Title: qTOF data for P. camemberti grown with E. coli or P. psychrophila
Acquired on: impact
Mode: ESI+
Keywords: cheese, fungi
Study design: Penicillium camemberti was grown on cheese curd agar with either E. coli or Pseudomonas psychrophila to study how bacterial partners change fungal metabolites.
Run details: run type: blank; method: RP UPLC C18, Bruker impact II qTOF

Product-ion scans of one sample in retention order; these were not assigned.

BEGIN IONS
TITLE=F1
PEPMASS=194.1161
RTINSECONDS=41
81.0677 5
89.0578 8
100.9883 6
103.0324 5
111.1146 4
112.1226 7
117.0887 9
123.0971 5
124.0838 6
135.1018 7
146.9744 5
148.0505 7
148.9887 2
149.0171 6
150.9724 8
151.1079 8
152.0335 3
152.1180 3
153.9042 7
153.9400 5
154.9369 4
167.0699 4
168.0689 7
172.9741 9
174.9790 5
177.0393 4
179.1057 6
194.1166 100
END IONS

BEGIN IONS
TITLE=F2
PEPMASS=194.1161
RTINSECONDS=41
47.9036 5
55.9310 26
61.0064 14
65.0392 32
72.9362 43
90.9890 13
95.0465 22
105.0135 17
107.0475 100
110.9174 15
118.9198 21
120.9515 14
131.0596 12
135.0553 15
153.0133 12
END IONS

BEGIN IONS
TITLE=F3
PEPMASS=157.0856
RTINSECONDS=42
74.9291 3
88.9664 1
89.9402 2
90.9465 1
90.9758 7
95.9765 2
96.9707 2
100.9430 1
106.9911 33
107.9490 3
110.0707 2
112.9576 2
115.9682 2
116.9754 31
117.9345 3
117.9583 2
125.0012 8
126.9579 1
127.0050 1
128.9507 6
129.0246 1
134.9896 2
135.9446 2
137.0107 1
140.1429 2
142.9722 1
144.9677 2
157.0822 100
END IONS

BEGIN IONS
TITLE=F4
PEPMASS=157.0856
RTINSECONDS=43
57.9389 20
60.9859 77
70.9419 19
72.9367 100
72.9852 19
79.0016 10
88.9794 11
89.9392 11
116.9839 16
END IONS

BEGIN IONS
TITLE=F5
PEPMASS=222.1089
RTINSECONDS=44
65.0397 43
68.9722 18
71.9507 18
72.9281 15
77.0374 61
79.0538 28
80.9472 17
89.0377 22
90.0454 100
90.9020 29
91.0543 80
95.0482 16
96.9360 14
101.9482 55
103.0515 18
104.0418 19
107.0482 47
107.0678 16
109.0798 15
118.0380 44
121.0898 21
122.0360 24
122.9476 15
123.0006 13
135.0434 36
156.9712 17
162.0329 24
163.0760 16
END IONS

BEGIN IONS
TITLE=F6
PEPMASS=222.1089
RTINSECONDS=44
45.0036 3
56.9417 26
63.0239 10
65.0391 5
70.9422 8
73.9303 10
77.0377 100
79.0614 14
80.0525 29
80.9457 11
89.0376 79
90.0449 97
90.9035 9
91.0511 23
95.0477 34
102.9466 12
103.0533 9
104.0609 8
107.0482 36
115.0521 10
117.0541 11
118.0417 12
118.9983 10
119.0855 11
123.8946 10
124.0061 7
178.0791 8
179.0933 10
END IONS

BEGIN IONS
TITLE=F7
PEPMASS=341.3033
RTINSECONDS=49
83.0213 5
124.1192 5
163.0742 7
225.0825 5
235.1948 5
253.0123 5
281.1317 6
282.2356 6
285.1796 6
285.9796 7
294.8948 5
295.0725 6
298.8714 6
299.1665 5
301.0894 6
301.9062 5
313.2014 5
316.8705 5
320.9092 5
324.2867 5
325.8817 5
327.0030 5
327.2000 6
331.2175 7
332.2160 6
339.0857 5
339.2133 8
341.3028 100
END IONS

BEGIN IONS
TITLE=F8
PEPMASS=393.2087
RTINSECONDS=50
71.0847 23
113.1317 33
149.0221 45
167.0321 50
222.8743 10
280.1542 15
289.1443 11
311.1632 10
332.9516 9
334.1337 9
350.8271 9
352.1924 26
353.1724 10
354.1363 13
354.1990 11
359.0055 13
364.9503 14
366.8697 11
368.0157 10
370.2047 37
371.2027 20
372.2128 15
387.1180 17
388.2160 18
391.2429 28
391.2811 22
391.3150 11
393.2081 100
END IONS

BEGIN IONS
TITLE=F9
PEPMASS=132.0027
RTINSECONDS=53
72.9362 23
86.0962 100
88.0121 24
90.9766 14
93.0032 15
104.0073 29
111.0090 19
113.9632 60
114.9607 11
118.9841 8
132.0054 9
END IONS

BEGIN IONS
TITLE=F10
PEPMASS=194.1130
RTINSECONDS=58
45.9026 4
60.9851 14
65.0413 18
67.9419 12
72.9375 7
74.9526 15
77.0368 76
78.0416 19
79.0524 18
81.0609 16
84.9593 21
85.9366 8
90.9022 10
90.9132 19
92.9009 22
94.0646 17
95.0465 15
105.0483 13
107.0485 100
108.0521 11
116.9249 9
124.1115 14
135.0426 8
136.0444 5
136.9324 13
160.0856 7
160.9080 8
168.9180 16
END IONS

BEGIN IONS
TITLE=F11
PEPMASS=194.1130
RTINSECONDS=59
63.9413 31
67.9336 7
70.0643 18
72.9357 33
74.9292 15
76.9274 21
77.0372 74
78.0411 25
78.0980 6
79.0528 22
79.9485 18
84.9331 15
84.9594 6
88.9905 27
90.9019 15
91.0551 15
92.8990 6
95.0530 23
102.9483 12
105.0421 42
107.0474 100
107.1085 12
108.0588 29
122.9816 12
132.9933 22
133.9074 22
165.0736 21
180.9063 12
END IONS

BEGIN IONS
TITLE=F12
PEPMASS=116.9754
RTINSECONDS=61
45.0058 13
70.0639 70
72.0794 65
72.9359 58
74.0961 45
75.0231 100
76.9317 68
99.0455 47
104.9353 27
105.0106 35
END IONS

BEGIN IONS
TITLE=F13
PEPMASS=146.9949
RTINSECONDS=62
47.9234 5
56.9413 7
71.9494 26
74.9636 16
75.9556 19
84.9581 49
100.9910 13
102.0535 19
102.9981 22
104.0059 10
106.0051 16
116.9693 25
121.0055 14
124.0216 32
124.0362 6
128.9353 17
128.9483 35
130.0067 100
130.0721 18
130.9828 16
134.9686 27
145.0836 19
146.9968 14
END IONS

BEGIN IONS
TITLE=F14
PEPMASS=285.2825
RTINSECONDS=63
71.0850 52
103.0730 41
135.1170 36
139.1132 45
155.1432 33
157.0844 39
165.1638 40
205.2021 33
207.0299 55
215.1981 36
219.1944 39
225.0147 39
226.9047 36
227.0062 48
228.2231 42
244.9418 48
247.2406 99
248.2425 60
257.0875 42
260.0451 48
262.0468 57
265.2530 90
267.2003 33
267.2653 50
269.1177 45
271.2346 41
283.1497 47
283.2775 100
END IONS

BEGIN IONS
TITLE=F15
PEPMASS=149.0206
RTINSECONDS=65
72.9352 13
84.9577 12
89.0150 10
99.0051 21
100.9558 14
105.0318 10
107.0860 14
108.9027 21
108.9146 16
110.0078 13
116.9717 11
116.9871 13
121.0254 16
122.0289 14
128.0188 25
130.0092 47
131.0000 12
131.0143 23
131.0800 14
131.9285 73
132.0016 100
132.9307 17
149.0212 66
END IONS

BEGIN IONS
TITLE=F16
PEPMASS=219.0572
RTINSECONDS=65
84.9594 34
113.0597 23
121.0996 39
125.0236 20
125.9916 16
135.0018 22
156.9868 15
158.9728 16
159.9625 16
161.0479 19
163.0713 24
173.0464 73
174.0522 22
176.9546 21
176.9836 40
180.9311 16
183.9220 25
191.0556 44
191.0832 20
194.9364 14
195.9619 22
198.9765 20
199.0012 19
199.1377 14
209.0772 20
217.1024 100
217.1332 20
219.0533 83
END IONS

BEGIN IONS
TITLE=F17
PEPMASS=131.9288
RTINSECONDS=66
59.0481 13
62.0624 12
72.9385 19
78.9963 30
80.9911 19
83.9274 8
84.9590 9
86.0180 9
86.0957 100
87.9922 10
88.0123 38
89.0116 7
89.9409 9
90.9025 13
90.9430 10
90.9767 7
91.0576 11
92.9010 12
104.0090 35
105.0382 14
113.9620 66
115.9625 13
121.0040 16
131.9274 19
END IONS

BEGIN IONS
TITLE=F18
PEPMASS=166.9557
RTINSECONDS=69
69.0705 6
71.0496 11
84.9594 100
85.0156 4
93.0691 5
98.0632 9
104.9497 5
120.0777 12
121.1019 10
123.1134 13
124.0375 11
124.0833 11
125.0941 7
125.9869 24
126.9599 13
131.0492 10
131.9610 7
148.0741 7
148.9472 12
149.0207 6
149.0519 11
150.1255 9
150.9335 7
END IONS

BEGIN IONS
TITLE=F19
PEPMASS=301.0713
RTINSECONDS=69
109.0995 29
125.1217 18
157.0929 24
164.9186 24
165.9271 19
187.9977 20
205.0241 19
207.0221 20
209.0236 24
212.9711 20
237.1122 19
239.1273 20
255.2189 30
257.2512 26
259.2783 27
263.0679 33
263.8683 19
269.1719 20
279.9033 27
282.0184 26
283.2354 28
287.2191 23
298.8530 19
299.1678 26
299.1904 26
299.2289 27
299.3428 22
301.0729 100
END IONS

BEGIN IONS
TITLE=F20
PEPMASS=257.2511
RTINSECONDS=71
57.0684 89
69.0712 61
71.0849 44
81.0671 78
89.0598 94
103.0728 63
117.0856 49
125.0939 47
125.1320 47
126.0969 35
137.0533 35
139.1440 46
145.0483 49
145.1233 48
157.0858 77
159.1362 46
173.0471 100
174.1550 44
175.1520 46
181.1551 41
187.1758 46
195.0958 41
196.0694 38
202.9033 37
202.9650 49
219.0524 42
222.9198 41
233.2132 61
END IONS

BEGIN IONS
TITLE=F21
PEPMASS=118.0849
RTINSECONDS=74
60.9728 9
72.0791 9
74.9524 8
78.9838 76
96.9926 11
118.0859 100
END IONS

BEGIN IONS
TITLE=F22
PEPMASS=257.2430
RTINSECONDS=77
71.0838 5
85.1005 9
89.0626 5
97.1042 5
107.0831 4
123.1153 4
126.0273 7
127.1113 3
143.1070 4
149.1318 4
163.1842 4
195.0203 4
195.2099 5
200.0662 3
205.1771 3
213.1086 3
215.9328 4
218.9342 4
219.0599 5
220.9232 6
232.9261 3
237.0631 4
237.2214 5
239.8784 3
255.1400 5
255.1808 5
255.2269 3
257.2468 100
END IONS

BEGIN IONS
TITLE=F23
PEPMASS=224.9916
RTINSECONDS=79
109.0992 41
116.9885 40
123.1136 40
137.1338 36
142.9474 38
145.9237 45
152.9719 41
155.9934 42
157.0821 34
159.0090 36
163.0347 37
163.9872 49
165.0549 45
166.9566 53
167.1381 52
181.9951 66
182.9437 48
182.9597 53
184.9480 34
184.9810 37
185.1951 34
186.9575 45
190.9326 38
195.9437 38
196.0354 38
219.0193 48
221.0083 59
223.1157 100
END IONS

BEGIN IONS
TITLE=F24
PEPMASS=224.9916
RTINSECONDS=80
60.9841 6
66.0410 14
69.9345 5
72.9386 34
73.9425 22
77.0386 26
78.0428 21
79.0162 12
79.0559 17
80.9432 10
81.0079 10
84.9577 15
90.9039 14
91.0524 100
92.9032 8
112.9679 14
120.9523 16
133.0103 10
138.9617 12
142.9032 4
156.9732 12
158.0740 11
178.0983 11
END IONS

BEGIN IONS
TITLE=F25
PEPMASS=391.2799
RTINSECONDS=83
65.0377 7
70.9578 11
82.9560 8
112.9887 13
113.9770 8
114.9536 9
120.0934 9
121.0275 21
125.0303 9
125.9687 8
126.9826 13
130.9762 8
140.9160 7
146.9394 7
148.8589 9
149.0231 100
158.0517 8
167.0118 8
173.9225 10
174.9876 7
189.0317 8
190.9090 11
205.1147 7
212.9810 14
234.9382 10
292.1785 12
306.8490 11
308.8167 9
END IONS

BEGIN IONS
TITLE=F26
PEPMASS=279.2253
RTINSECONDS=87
67.0521 35
70.9395 17
71.9538 22
77.0379 24
81.0697 28
82.9831 24
84.9698 20
95.0029 44
96.9952 18
97.0627 19
105.0445 18
112.9883 26
115.0513 21
119.0839 21
121.0387 22
122.9953 40
125.0261 45
128.9523 22
140.9989 18
145.0635 26
149.0224 36
149.0482 19
171.0391 17
172.0390 17
173.0507 36
201.0439 100
202.0519 28
235.8756 19
END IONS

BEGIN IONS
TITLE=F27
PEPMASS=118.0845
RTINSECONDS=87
76.9316 25
78.9826 22
92.0474 6
118.0852 100
END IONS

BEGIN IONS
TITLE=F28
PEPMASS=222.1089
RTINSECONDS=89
121.0619 4
133.0168 5
138.9158 8
139.9855 4
141.9592 7
149.0205 7
158.9035 6
161.0105 8
164.9202 4
165.0159 5
165.0530 17
167.1025 5
175.0127 3
176.9861 5
177.9826 4
178.1212 9
179.0275 5
179.1254 11
181.0412 4
182.9500 9
184.9550 5
192.0608 6
194.9936 5
206.9489 6
207.0390 4
217.0104 5
219.9040 3
222.1101 100
END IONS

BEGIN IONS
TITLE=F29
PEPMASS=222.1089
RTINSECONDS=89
77.0401 42
78.8921 11
89.0380 21
90.0452 58
90.9029 32
91.0536 56
91.1167 19
93.0685 19
96.9366 11
105.0492 29
107.0475 100
108.0524 19
112.9953 10
117.0695 18
118.0390 84
122.0042 18
122.0325 32
123.0358 14
123.8949 18
124.0318 16
132.0678 11
135.8889 8
136.9302 13
137.0056 12
142.8954 15
145.9642 20
163.1232 18
178.9186 18
END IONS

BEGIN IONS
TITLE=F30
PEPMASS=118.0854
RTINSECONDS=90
73.0838 7
74.9522 6
75.0988 7
76.9344 6
78.9837 37
85.9425 5
92.0479 4
96.9930 6
97.0062 8
100.0720 5
100.9288 7
118.0862 100
END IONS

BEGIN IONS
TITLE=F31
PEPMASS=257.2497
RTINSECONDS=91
59.0490 4
71.0860 5
81.0695 9
89.0591 25
103.0743 5
111.0778 5
112.1190 5
123.1210 11
125.0947 7
125.1301 5
129.0567 6
139.1103 5
143.1079 7
145.1222 7
179.0212 4
181.1929 5
188.1764 5
195.0967 4
196.9077 4
197.2224 6
205.1813 5
213.1811 6
219.2083 6
227.9717 4
232.8967 4
232.9191 6
255.0837 4
257.2457 100
END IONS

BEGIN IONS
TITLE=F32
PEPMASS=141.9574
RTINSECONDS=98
67.9331 5
81.0682 3
83.0200 5
84.9595 14
97.9678 100
112.9547 5
113.9621 19
116.9695 3
119.9599 4
130.9655 5
141.9551 10
END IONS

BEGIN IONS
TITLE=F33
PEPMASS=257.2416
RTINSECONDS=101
71.0855 81
85.1004 100
97.0980 54
99.1169 51
103.0738 94
111.0793 53
111.1182 43
113.9640 33
117.0908 100
121.0975 43
122.0606 52
138.0509 37
140.0687 42
145.1230 44
154.1285 46
159.1364 37
193.0078 41
194.0000 46
195.1761 35
199.0914 44
202.9534 35
205.1222 54
218.8987 37
219.2005 70
231.0094 35
237.2176 63
239.0379 41
255.0456 43
END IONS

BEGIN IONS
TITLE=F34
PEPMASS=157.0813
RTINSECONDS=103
60.9864 24
63.0023 12
67.1008 9
69.9415 25
70.9412 38
71.9281 51
72.9356 100
72.9845 58
74.9308 28
88.9995 12
97.0038 31
100.9512 16
128.0606 26
END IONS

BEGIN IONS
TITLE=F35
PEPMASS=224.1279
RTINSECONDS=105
105.0739 5
110.1094 6
116.1137 6
119.0465 6
121.0620 6
121.1011 6
137.9642 6
141.9594 21
145.0643 7
147.1264 5
158.9615 8
162.1157 7
165.0512 8
167.1785 5
178.1311 5
179.1108 5
180.0977 5
182.9488 10
183.9495 5
186.9361 5
202.1428 7
204.9780 5
206.9972 6
207.9812 8
210.0578 5
221.0141 5
222.1110 71
224.1264 100
END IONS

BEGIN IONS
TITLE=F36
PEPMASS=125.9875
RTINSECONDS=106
74.9343 12
84.9377 5
84.9586 100
86.9542 6
97.9514 6
102.9688 9
114.9535 7
115.9425 9
END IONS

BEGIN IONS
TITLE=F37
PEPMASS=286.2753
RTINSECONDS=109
71.0837 74
83.0224 58
89.0573 100
97.0992 47
103.0741 65
113.1309 60
115.0837 56
145.1200 44
181.0113 55
189.1605 55
192.9727 44
193.0540 56
199.1673 56
210.0287 79
224.9925 98
226.9936 53
243.9088 45
244.9933 55
245.0116 44
246.8643 42
251.2318 45
258.1476 45
259.1985 58
261.9586 58
264.9927 48
268.9933 60
281.8546 55
284.2958 45
END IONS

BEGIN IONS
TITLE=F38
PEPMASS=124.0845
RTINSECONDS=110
67.9338 13
72.9374 21
81.9360 7
83.0578 8
84.9589 100
90.9475 10
94.0432 10
97.9310 11
98.9406 8
99.9436 16
100.9423 4
102.9688 6
109.9448 18
113.9633 25
115.9406 11
124.0860 23
END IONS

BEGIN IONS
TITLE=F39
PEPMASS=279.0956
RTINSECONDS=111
97.0997 30
109.1012 24
111.1177 24
129.0500 35
142.9454 27
149.0221 100
157.0836 42
161.0594 26
191.0519 28
193.1582 28
205.0856 40
219.0503 84
219.0948 25
219.2485 24
220.9232 22
223.1699 27
231.9306 38
241.0385 24
242.9776 27
245.0459 23
245.2509 22
249.0418 35
264.2332 23
265.2487 28
277.1037 23
277.1224 21
277.1484 32
277.2119 63
END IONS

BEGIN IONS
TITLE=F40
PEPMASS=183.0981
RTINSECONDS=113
97.9680 34
113.9638 19
114.9549 5
115.9606 3
117.9801 3
123.0800 4
140.9490 4
141.9581 100
142.9601 10
143.9595 5
159.9682 37
161.9694 3
END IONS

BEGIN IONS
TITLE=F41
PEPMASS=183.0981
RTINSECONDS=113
54.9376 13
55.9341 83
56.9413 100
57.9329 13
61.0116 13
68.9365 15
71.9297 54
72.9357 83
73.9437 17
79.0540 30
79.9778 14
84.9465 11
90.9094 12
97.9681 46
100.9316 17
102.9768 13
113.9684 12
115.9779 12
116.9699 15
118.9408 18
119.0225 12
120.9546 14
123.9568 9
126.9689 23
128.9500 18
138.9628 15
144.9046 14
161.9044 10
END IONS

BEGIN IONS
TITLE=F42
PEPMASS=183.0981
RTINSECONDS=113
55.9333 79
56.9412 59
57.9348 7
58.9452 10
62.0175 9
67.0427 13
68.9413 9
69.9370 10
70.9302 11
71.9293 27
72.9358 100
78.9978 11
84.9476 8
90.9023 12
92.9025 7
96.9517 8
98.9629 6
100.9419 7
123.8967 8
126.8903 7
END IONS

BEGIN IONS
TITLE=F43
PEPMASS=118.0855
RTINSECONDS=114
72.0803 30
72.9858 6
74.9318 4
78.9843 27
92.0478 5
96.9929 6
118.0846 100
END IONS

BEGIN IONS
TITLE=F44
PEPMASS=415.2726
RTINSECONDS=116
183.0870 4
222.1414 5
291.2015 5
291.2269 3
294.0006 6
351.1016 8
352.0210 8
353.2872 6
354.2700 7
369.2256 4
376.8066 6
378.9745 6
379.2133 5
387.2214 3
390.9591 9
393.7672 3
395.2025 5
395.8524 4
397.1272 4
401.4092 5
412.9449 3
413.0910 3
413.2122 3
413.2630 100
413.3277 4
415.2725 15
END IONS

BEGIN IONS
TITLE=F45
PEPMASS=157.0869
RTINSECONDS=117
63.0031 5
72.9858 6
95.9716 7
97.0617 6
97.0980 9
98.9623 8
100.9876 5
106.9912 90
113.9623 21
115.9378 7
115.9641 5
116.9754 100
117.9330 17
117.9784 6
125.0009 16
126.0226 5
126.9535 5
127.9792 6
128.9494 33
129.0701 5
134.9864 18
135.9458 8
137.9830 13
140.9500 6
141.0884 5
146.9637 5
148.9543 5
152.9956 8
END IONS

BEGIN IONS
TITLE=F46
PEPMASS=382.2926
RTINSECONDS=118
90.9722 29
102.0096 31
157.0909 35
230.9879 33
293.8639 34
298.9850 73
307.9278 29
313.2022 100
314.2017 33
315.1629 28
318.9029 46
329.2539 30
331.2250 30
333.8719 39
336.9771 39
337.8550 42
338.9089 36
339.1854 36
341.1966 35
341.2321 30
342.7842 28
356.1805 37
358.2088 43
359.2144 34
362.9367 31
365.2034 41
366.1766 47
367.1604 31
END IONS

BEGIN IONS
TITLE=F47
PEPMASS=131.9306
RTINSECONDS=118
69.0689 15
70.0731 16
72.9363 10
84.9592 33
86.0956 100
87.0983 13
88.0124 21
88.9814 14
89.9036 7
90.9032 17
97.0053 17
104.0058 22
106.0144 13
113.9623 13
114.0569 9
115.0733 13
115.9404 18
118.9650 16
122.0200 16
125.9594 18
131.9320 27
END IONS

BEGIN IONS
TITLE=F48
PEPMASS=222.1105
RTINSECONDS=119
95.0917 5
106.0355 4
119.0467 5
123.0884 4
137.0969 3
138.9578 4
139.9636 4
141.9645 3
147.1031 4
149.0222 12
150.0130 4
158.9937 4
165.0544 3
168.0694 6
169.1248 3
178.1222 20
179.1214 4
179.9912 3
181.9992 4
182.9715 3
188.9592 3
193.1232 4
200.0142 3
202.9969 4
207.0288 7
207.1713 4
220.0903 5
222.1116 100
END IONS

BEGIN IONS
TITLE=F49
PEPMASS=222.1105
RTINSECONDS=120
65.0339 10
65.0426 14
66.0447 11
77.0380 56
78.9837 18
86.9539 12
89.0376 67
90.0450 100
90.9010 15
91.0534 56
92.0570 8
95.0543 8
96.9378 16
100.9893 8
104.0156 14
107.0467 20
117.0558 12
120.9867 14
122.9460 15
134.9404 10
136.9308 12
137.9738 13
176.9250 16
196.9762 14
END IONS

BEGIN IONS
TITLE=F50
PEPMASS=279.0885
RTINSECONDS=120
115.9543 5
137.1397 5
149.0222 17
167.0345 6
168.9533 4
187.1546 6
205.0813 10
212.9536 5
219.0531 27
219.1109 6
239.0690 5
239.0935 5
245.8754 5
255.9738 4
257.0960 5
259.0221 5
259.8488 7
260.9843 7
261.0826 5
262.2067 5
262.8910 7
264.2354 5
273.1327 5
277.1000 4
277.1293 7
277.2164 11
277.2384 7
279.0904 100
END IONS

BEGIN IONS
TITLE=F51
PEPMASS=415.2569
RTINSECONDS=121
62.0588 6
85.0994 5
177.9965 9
182.0984 5
261.1877 5
298.8967 11
320.0042 9
333.1981 6
337.2021 7
337.8849 8
341.1965 8
351.1206 7
353.2389 8
353.2583 5
354.2672 10
354.8630 5
358.7683 6
367.9330 7
372.1892 6
378.8010 6
381.9231 8
390.1555 7
391.2085 9
395.1966 12
397.3300 6
413.0340 6
413.2188 6
413.2636 100
END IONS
